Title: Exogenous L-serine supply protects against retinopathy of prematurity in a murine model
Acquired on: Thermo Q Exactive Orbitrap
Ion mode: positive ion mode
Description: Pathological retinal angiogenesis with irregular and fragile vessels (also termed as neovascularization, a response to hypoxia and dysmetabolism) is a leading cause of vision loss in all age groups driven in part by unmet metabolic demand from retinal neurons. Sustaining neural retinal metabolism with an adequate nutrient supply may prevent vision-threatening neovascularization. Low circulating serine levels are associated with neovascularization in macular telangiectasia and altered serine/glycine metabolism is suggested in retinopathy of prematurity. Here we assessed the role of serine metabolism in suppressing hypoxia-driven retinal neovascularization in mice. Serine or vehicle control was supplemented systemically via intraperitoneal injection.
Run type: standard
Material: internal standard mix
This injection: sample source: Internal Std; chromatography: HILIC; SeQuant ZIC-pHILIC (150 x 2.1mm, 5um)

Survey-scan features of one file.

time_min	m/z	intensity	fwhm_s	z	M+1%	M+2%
20.55	155.0787	2.6e4	23	-	-	-
20.55	177.0605	6.4e3	25	-	-	-
20.57	105.9536	4.0e4	36	-	-	-
20.57	84.7278	7.1e3	276	-	-	-
20.57	116.0900	6.3e3	10	-	-	-
20.57	311.2612	6.2e3	40	-	-	-
20.60	122.0080	7.6e3	263	-	-	-
20.62	417.8644	1.6e4	11	-	-	-
20.64	74.1085	1.3e4	56	-	-	-
20.64	135.1013	7.9e3	150	-	-	-
20.64	191.0728	7.6e3	66	-	-	-
20.64	259.1896	6.8e3	106	-	-	-
20.69	97.0400	7.4e3	125	-	-	-
20.73	238.9627	6.4e3	65	-	-	-
20.76	144.9505	2.5e4	10	-	-	-
20.78	244.1900	7.1e3	125	-	-	-
20.87	96.9576	3.7e4	277	-	-	-
20.87	274.8930	2.1e4	145	-	-	-
20.87	258.9459	8.1e3	150	-	-	-
20.90	189.1340	4.1e4	26	-	-	-
20.90	278.9023	3.5e4	81	-	-	-
20.90	145.0135	2.5e4	21	-	-	-
20.92	338.8690	8.4e3	95	-	-	-
20.92	234.9098	6.4e3	66	-	-	-
20.94	298.9294	8.0e3	157	-	-	-
20.94	262.8994	7.9e3	50	-	-	-
20.97	112.0871	1.2e4	43	-	-	-
20.97	249.0237	6.4e3	102	-	-	-
20.99	137.9836	1.7e4	290	-	-	-
20.99	380.9159	6.9e3	69	-	-	-
20.99	338.9220	6.7e3	43	-	-	-
21.01	191.0729	6.6e3	14	-	-	-
21.03	144.9500	2.5e4	12	-	-	-
21.03	74.0853	1.3e4	12	-	-	-
21.03	146.9475	1.2e4	12	-	-	-
21.03	258.9159	7.1e3	44	-	-	-
21.03	433.3303	6.5e3	68	-	-	-
21.03	357.1460	6.4e3	22	-	-	-
21.06	242.9720	3.8e4	72	-	-	-
21.06	218.9358	3.1e4	70	-	-	-
